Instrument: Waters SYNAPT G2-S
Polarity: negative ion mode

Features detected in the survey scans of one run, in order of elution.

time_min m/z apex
1.32 177.041 2.7e2
1.32 212.020 2.3e2
1.38 289.056 1.0e3
1.38 267.096 1.0e3
1.38 323.038 7.9e2
1.38 254.917 6.9e2
1.38 169.013 3.5e2
1.38 168.078 3.1e2
1.38 212.002 2.7e2
1.46 146.025 1.0e3
1.46 121.029 3.9e2
1.46 164.957 2.3e2
1.51 210.039 1.2e3
1.51 186.929 1.1e3
1.51 171.028 8.4e2
1.51 229.070 5.7e2
1.51 160.999 4.4e2
1.51 229.120 4.4e2
1.51 266.026 3.7e2
1.57 112.986 7.6e2
1.57 283.091 5.1e2
1.57 222.999 3.8e2
1.57 101.941 3.6e2
1.57 409.037 3.5e2
1.57 146.961 2.9e2
1.57 473.100 2.1e2
1.65 143.035 1.1e3
1.65 145.931 8.8e2
1.65 246.044 8.7e2
1.65 381.036 8.4e2
1.65 269.022 5.5e2
1.65 211.022 5.4e2
1.65 239.903 5.4e2
1.65 248.961 4.7e2
1.65 235.925 4.2e2
1.65 195.913 4.1e2
1.79 202.072 1.0e3
1.79 300.039 7.3e2
1.85 173.082 1.1e3
1.85 152.035 1.0e3
